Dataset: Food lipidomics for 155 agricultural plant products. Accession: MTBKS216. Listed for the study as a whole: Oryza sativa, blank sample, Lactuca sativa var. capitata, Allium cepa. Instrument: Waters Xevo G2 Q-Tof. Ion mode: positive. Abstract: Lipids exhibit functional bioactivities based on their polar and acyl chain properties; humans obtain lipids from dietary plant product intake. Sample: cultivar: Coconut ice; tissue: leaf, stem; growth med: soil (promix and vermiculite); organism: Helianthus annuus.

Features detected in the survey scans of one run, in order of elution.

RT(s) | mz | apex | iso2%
534 | 918.848 | 1.4e3 | -
534 | 749.634 | 8.1e2 | -
534 | 710.481 | 7.5e2 | -
534 | 890.840 | 4.9e2 | -
534 | 750.626 | 3.3e2 | -
534 | 139.122 | 4.4e2 | -
535 | 917.831 | 1.4e3 | -
535 | 695.454 | 4.7e2 | -
535 | 1006.924 | 4.0e2 | -
535 | 782.577 | 3.2e2 | -
535 | 917.816 | 7.4e2 | -
535 | 692.519 | 4.1e2 | -
535 | 905.843 | 3.8e2 | -
535 | 715.513 | 7.1e2 | -
535 | 893.537 | 6.1e2 | -
535 | 882.767 | 4.9e2 | -
535 | 759.586 | 3.5e2 | -
536 | 170.130 | 1.3e3 | -
536 | 918.870 | 6.9e2 | -
536 | 881.742 | 3.9e2 | -
536 | 167.034 | 3.7e2 | -
536 | 575.513 | 3.1e2 | -
536 | 945.881 | 3.8e2 | -
537 | 688.488 | 8.0e2 | -
537 | 943.863 | 7.4e2 | -
537 | 575.505 | 5.9e2 | -
537 | 872.571 | 4.9e2 | -
537 | 450.366 | 3.7e2 | -
537 | 1023.876 | 7.1e2 | -
537 | 756.566 | 6.8e2 | -
537 | 954.827 | 6.7e2 | -
537 | 392.282 | 4.0e2 | -
537 | 994.869 | 9.1e2 | -
537 | 944.829 | 5.9e2 | -
537 | 954.860 | 5.7e2 | -
537 | 993.902 | 4.7e2 | -
537 | 721.660 | 4.0e2 | -
537 | 972.836 | 3.2e2 | -
537 | 992.873 | 3.1e2 | -
537 | 734.680 | 5.4e2 | -
537 | 905.823 | 5.0e2 | -
538 | 810.790 | 7.7e2 | -
538 | 994.884 | 6.1e2 | -
538 | 697.471 | 4.6e2 | -
538 | 890.044 | 3.5e2 | -
538 | 207.159 | 3.4e2 | -
538 | 780.551 | 3.2e2 | -
538 | 712.485 | 1.0e3 | -
538 | 993.863 | 8.9e2 | -
538 | 125.107 | 4.4e2 | -
538 | 894.524 | 3.1e2 | -
538 | 149.024 | 8.8e2 | -
538 | 943.847 | 8.7e2 | -
538 | 691.509 | 5.6e2 | -
538 | 839.792 | 5.4e2 | -
538 | 718.638 | 4.9e2 | -
538 | 980.862 | 3.2e2 | -
538 | 149.933 | 7.2e2 | -
538 | 118.086 | 4.5e2 | -
538 | 879.821 | 3.2e2 | -
539 | 811.804 | 3.7e2 | -
539 | 758.593 | 3.4e2 | -
539 | 279.157 | 3.1e2 | -
539 | 978.833 | 7.3e2 | -
539 | 423.398 | 3.4e2 | -
539 | 944.866 | 7.6e2 | -
539 | 713.479 | 3.5e2 | -
539 | 831.778 | 9.1e2 | -
539 | 706.643 | 8.6e2 | -
539 | 893.548 | 6.3e2 | -
539 | 537.446 | 5.6e2 | -
539 | 158.153 | 5.2e2 | -
539 | 872.607 | 4.4e2 | -
539 | 675.597 | 3.6e2 | -
539 | 689.493 | 3.3e2 | -
540 | 929.822 | 7.1e2 | -
540 | 838.797 | 5.3e2 | -
540 | 392.291 | 4.9e2 | -
540 | 1022.858 | 4.5e2 | -
540 | 735.673 | 4.2e2 | -
540 | 865.794 | 4.1e2 | -
540 | 758.570 | 7.4e2 | -
540 | 945.849 | 5.9e2 | -
540 | 720.654 | 5.9e2 | -
540 | 972.857 | 4.4e2 | -
540 | 810.798 | 4.0e2 | -
540 | 673.474 | 3.7e2 | -
540 | 707.626 | 3.1e2 | -
541 | 691.518 | 7.5e2 | -
541 | 716.522 | 4.6e2 | -
541 | 547.511 | 4.4e2 | -
541 | 734.696 | 4.1e2 | -
541 | 864.799 | 3.4e2 | -
541 | 795.684 | 3.2e2 | -
541 | 832.778 | 8.2e2 | -
541 | 930.856 | 7.6e2 | -
541 | 734.665 | 7.1e2 | -
541 | 881.615 | 6.1e2 | -
541 | 111.092 | 4.4e2 | -
541 | 562.535 | 3.8e2 | -
541 | 1023.896 | 3.4e2 | -
541 | 719.471 | 3.3e2 | -
541 | 811.790 | 3.1e2 | -
541 | 695.641 | 6.4e2 | -
541 | 972.826 | 3.4e2 | -
541 | 707.666 | 3.2e2 | -
541 | 410.394 | 3.1e2 | -
541 | 928.821 | 1.1e3 | -
541 | 409.382 | 1.0e3 | -
541 | 190.956 | 6.8e2 | -
541 | 720.669 | 4.4e2 | -
541 | 693.449 | 4.1e2 | -
541 | 708.650 | 3.2e2 | -
542 | 941.846 | 1.2e3 | -
542 | 877.822 | 3.7e2 | -
542 | 1367.241 | 3.2e2 | -
542 | 694.643 | 9.4e2 | -
542 | 169.135 | 7.1e2 | -
542 | 129.103 | 4.6e2 | -
542 | 783.563 | 3.7e2 | -
542 | 780.566 | 3.3e2 | -
542 | 733.665 | 5.5e2 | -
542 | 865.825 | 3.8e2 | -
542 | 940.842 | 1.1e3 | -
542 | 1022.899 | 6.7e2 | -
542 | 715.505 | 5.8e2 | -
542 | 758.559 | 5.2e2 | -
543 | 190.959 | 7.3e2 | -
543 | 833.781 | 3.7e2 | -
543 | 118.086 | 3.1e2 | -
543 | 395.373 | 8.3e2 | -
543 | 952.851 | 6.0e2 | -
543 | 241.206 | 5.1e2 | -
543 | 1022.926 | 4.2e2 | -
543 | 893.538 | 4.1e2 | -
543 | 717.453 | 4.0e2 | -
543 | 707.645 | 3.8e2 | -
543 | 732.768 | 3.4e2 | -
543 | 692.524 | 3.1e2 | -
543 | 758.577 | 6.7e2 | -
543 | 749.777 | 6.2e2 | -
543 | 695.468 | 5.8e2 | -
543 | 537.448 | 4.7e2 | -
544 | 706.660 | 6.3e2 | -
544 | 734.675 | 5.0e2 | -
544 | 171.137 | 4.1e2 | -
544 | 1022.883 | 6.9e2 | -
544 | 1023.902 | 5.1e2 | -
544 | 717.530 | 4.4e2 | -
544 | 279.157 | 4.2e2 | -
544 | 1126.903 | 4.0e2 | -
544 | 710.471 | 6.3e2 | -
544 | 893.549 | 5.5e2 | -
544 | 692.495 | 4.8e2 | -
544 | 167.033 | 4.2e2 | -
544 | 954.848 | 4.1e2 | -
544 | 712.495 | 9.6e2 | -
544 | 872.579 | 9.4e2 | -
544 | 536.434 | 8.2e2 | -
544 | 188.955 | 5.7e2 | -
544 | 689.487 | 3.4e2 | -
545 | 930.839 | 8.3e2 | -
545 | 715.511 | 6.0e2 | -
545 | 750.775 | 5.8e2 | -
545 | 1022.898 | 4.7e2 | -
545 | 756.557 | 4.3e2 | -
545 | 894.549 | 4.1e2 | -
545 | 713.475 | 3.9e2 | -
545 | 945.862 | 3.7e2 | -
545 | 904.828 | 7.6e2 | -
545 | 118.083 | 5.0e2 | -
545 | 392.273 | 4.5e2 | -
545 | 1024.907 | 3.9e2 | -
545 | 750.787 | 3.2e2 | -
546 | 691.505 | 5.2e2 | -
546 | 697.484 | 4.2e2 | -
546 | 695.452 | 3.5e2 | -
546 | 149.931 | 9.3e2 | -
546 | 410.385 | 6.4e2 | -
546 | 943.836 | 5.8e2 | -
546 | 716.514 | 3.4e2 | -
546 | 169.132 | 5.9e2 | -
546 | 111.091 | 5.6e2 | -
546 | 864.806 | 4.6e2 | -
546 | 207.163 | 3.8e2 | -
546 | 969.855 | 1.2e3 | -
546 | 933.802 | 6.4e2 | -
546 | 737.747 | 5.5e2 | -
546 | 169.136 | 4.6e2 | -
547 | 969.872 | 1.1e3 | -
547 | 954.864 | 6.8e2 | -
547 | 188.958 | 6.7e2 | -
547 | 856.795 | 3.9e2 | -
547 | 125.101 | 3.8e2 | -
547 | 783.581 | 3.3e2 | -
547 | 736.755 | 6.7e2 | -
547 | 692.520 | 4.4e2 | -
547 | 893.521 | 4.2e2 | -
547 | 871.816 | 3.4e2 | -
547 | 697.494 | 3.3e2 | -
547 | 693.440 | 3.3e2 | -
547 | 972.897 | 3.2e2 | -
547 | 871.575 | 1.2e3 | -
547 | 170.133 | 6.8e2 | -
547 | 890.799 | 5.2e2 | -
547 | 691.496 | 5.3e2 | -
547 | 537.446 | 3.2e2 | -
548 | 427.376 | 5.6e2 | -
548 | 149.021 | 9.4e2 | -
548 | 758.566 | 5.8e2 | -
548 | 869.817 | 4.4e2 | -
548 | 780.536 | 3.5e2 | -
548 | 872.569 | 9.5e2 | -
548 | 870.820 | 6.1e2 | -
548 | 931.841 | 5.8e2 | -
548 | 673.468 | 5.7e2 | -
548 | 890.821 | 4.4e2 | -
548 | 1058.942 | 3.6e2 | -
549 | 688.480 | 7.5e2 | -
549 | 338.340 | 5.5e2 | -
549 | 719.459 | 3.6e2 | -
549 | 1353.373 | 3.3e2 | -
549 | 392.295 | 4.2e2 | -
549 | 756.561 | 5.0e2 | -
549 | 537.433 | 4.3e2 | -
550 | 930.851 | 1.1e3 | -
550 | 149.017 | 3.9e2 | -
550 | 139.122 | 3.6e2 | -
550 | 969.891 | 3.3e2 | -
550 | 717.449 | 3.1e2 | -
550 | 852.809 | 6.3e2 | -
550 | 855.812 | 4.2e2 | -
550 | 782.576 | 3.7e2 | -
550 | 737.765 | 3.5e2 | -
550 | 190.955 | 9.2e2 | -
551 | 1036.896 | 7.4e2 | -
551 | 970.886 | 6.9e2 | -
551 | 383.369 | 5.3e2 | -
551 | 1048.883 | 4.1e2 | -
551 | 902.799 | 3.8e2 | -
551 | 1049.900 | 3.1e2 | -
551 | 780.560 | 3.1e2 | -
551 | 171.149 | 7.2e2 | -
551 | 671.472 | 3.4e2 | -
551 | 149.024 | 1.0e3 | -
551 | 758.577 | 4.4e2 | -
551 | 714.503 | 1.3e3 | -
551 | 871.585 | 9.0e2 | -
551 | 894.550 | 5.9e2 | -
551 | 854.792 | 5.7e2 | -
551 | 893.558 | 5.0e2 | -
551 | 1083.713 | 4.9e2 | -
551 | 713.489 | 4.6e2 | -
551 | 759.569 | 4.0e2 | -
551 | 1035.848 | 3.3e2 | -
552 | 966.855 | 1.2e3 | -
552 | 188.960 | 9.3e2 | -
552 | 995.855 | 8.4e2 | -
552 | 680.633 | 6.5e2 | -
552 | 688.491 | 6.3e2 | -
552 | 695.475 | 5.8e2 | -
552 | 933.775 | 4.0e2 | -
552 | 207.157 | 3.5e2 | -
552 | 1035.883 | 1.3e3 | -
552 | 169.134 | 5.0e2 | -
552 | 1082.722 | 4.0e2 | -
552 | 128.107 | 3.3e2 | -
553 | 967.833 | 6.8e2 | -
553 | 149.020 | 4.8e2 | -
553 | 852.800 | 4.7e2 | -
553 | 1020.886 | 4.7e2 | -
553 | 279.161 | 4.2e2 | -
553 | 183.147 | 3.1e2 | -
553 | 747.612 | 8.5e2 | -
553 | 967.866 | 5.8e2 | -
553 | 118.084 | 5.3e2 | -
553 | 1084.714 | 5.3e2 | -
553 | 738.701 | 5.2e2 | -
553 | 125.106 | 4.8e2 | -
553 | 673.484 | 4.4e2 | -
553 | 1020.871 | 4.4e2 | -
553 | 1062.893 | 4.2e2 | -
553 | 829.789 | 8.3e2 | -
553 | 383.360 | 6.6e2 | -
553 | 714.488 | 6.1e2 | -
553 | 1021.879 | 5.1e2 | -
553 | 1081.716 | 4.9e2 | -
554 | 1036.908 | 5.2e2 | -
554 | 694.651 | 4.5e2 | -
554 | 719.456 | 3.8e2 | -
554 | 1052.929 | 3.5e2 | -
554 | 998.792 | 3.8e2 | -
555 | 879.822 | 6.3e2 | -
555 | 748.602 | 5.6e2 | -
555 | 981.867 | 3.8e2 | -
555 | 1083.727 | 6.9e2 | -
555 | 716.525 | 6.6e2 | -
555 | 167.030 | 4.6e2 | -
555 | 118.088 | 3.8e2 | -
555 | 908.521 | 3.3e2 | -
556 | 982.888 | 4.1e2 | -
556 | 1036.891 | 3.5e2 | -
556 | 878.817 | 1.4e3 | -
556 | 1050.927 | 1.1e3 | -
556 | 714.517 | 8.2e2 | -
556 | 872.566 | 5.0e2 | -
556 | 784.585 | 3.6e2 | -
556 | 706.648 | 3.4e2 | -
556 | 689.496 | 3.2e2 | -
557 | 996.885 | 1.4e3 | -
557 | 831.725 | 9.1e2 | -
557 | 830.729 | 3.6e2 | -
557 | 692.517 | 3.2e2 | -
557 | 692.634 | 6.6e2 | -
557 | 241.204 | 3.3e2 | -
557 | 720.457 | 3.2e2 | -
558 | 1051.941 | 9.4e2 | -
558 | 171.152 | 4.9e2 | -
558 | 957.876 | 3.3e2 | -
558 | 749.620 | 3.1e2 | -
558 | 716.511 | 7.7e2 | -
558 | 959.797 | 5.2e2 | -
558 | 395.370 | 4.3e2 | -
558 | 338.338 | 3.4e2 | -
559 | 170.130 | 1.2e3 | -
559 | 715.515 | 6.9e2 | -
559 | 713.509 | 5.5e2 | -
559 | 167.033 | 4.2e2 | -
559 | 147.937 | 3.8e2 | -
559 | 199.165 | 3.5e2 | -
559 | 423.393 | 6.9e2 | -
559 | 832.716 | 7.0e2 | -
559 | 691.511 | 6.7e2 | -
559 | 866.812 | 3.1e2 | -
559 | 712.486 | 9.2e2 | -
559 | 190.959 | 5.9e2 | -
559 | 129.102 | 5.3e2 | -
559 | 756.548 | 3.6e2 | -
560 | 149.933 | 6.3e2 | -
560 | 720.670 | 5.4e2 | -
560 | 188.959 | 5.1e2 | -
560 | 431.350 | 5.0e2 | -
560 | 860.797 | 4.3e2 | -
561 | 716.527 | 6.0e2 | -
561 | 713.491 | 5.3e2 | -
561 | 139.123 | 3.2e2 | -
561 | 391.285 | 1.3e3 | -
561 | 820.785 | 7.2e2 | -
561 | 279.160 | 4.1e2 | -
561 | 894.540 | 3.7e2 | -
561 | 871.575 | 8.6e2 | -
561 | 395.364 | 7.8e2 | -
561 | 859.804 | 6.9e2 | -
561 | 943.830 | 4.5e2 | -
561 | 546.509 | 8.3e2 | -
561 | 942.841 | 5.5e2 | -
561 | 575.509 | 5.3e2 | -
561 | 719.474 | 4.2e2 | -
561 | 717.464 | 3.6e2 | -
562 | 188.955 | 8.5e2 | -
562 | 946.876 | 6.8e2 | -
562 | 846.806 | 4.1e2 | -
562 | 1034.852 | 3.2e2 | -
562 | 147.932 | 8.6e2 | -
562 | 673.481 | 3.9e2 | -
562 | 909.648 | 4.9e2 | -
562 | 943.874 | 4.8e2 | -
562 | 562.536 | 4.7e2 | -
562 | 955.842 | 4.4e2 | -
562 | 338.344 | 4.4e2 | -
562 | 947.860 | 3.5e2 | -
562 | 398.386 | 1.3e3 | -
562 | 860.822 | 8.1e2 | -
562 | 692.523 | 5.3e2 | -
562 | 716.511 | 5.2e2 | -
562 | 780.557 | 5.1e2 | -
562 | 697.476 | 3.6e2 | -
562 | 711.481 | 3.3e2 | -
563 | 906.816 | 5.3e2 | -
563 | 209.082 | 4.0e2 | -
563 | 946.868 | 7.5e2 | -
563 | 696.651 | 6.5e2 | -
563 | 723.675 | 4.5e2 | -
563 | 1033.881 | 3.8e2 | -
563 | 423.390 | 3.6e2 | -
563 | 546.528 | 3.2e2 | -
563 | 410.385 | 1.3e3 | -
563 | 712.481 | 9.9e2 | -
563 | 688.480 | 6.8e2 | -
563 | 942.863 | 6.5e2 | -
563 | 735.679 | 5.6e2 | -
563 | 536.445 | 5.3e2 | -
563 | 859.819 | 5.2e2 | -
563 | 758.577 | 3.9e2 | -
563 | 894.560 | 3.2e2 | -
563 | 712.493 | 8.4e2 | -
563 | 736.702 | 5.0e2 | -
563 | 758.555 | 3.7e2 | -
564 | 691.515 | 5.7e2 | -
564 | 844.795 | 4.5e2 | 105
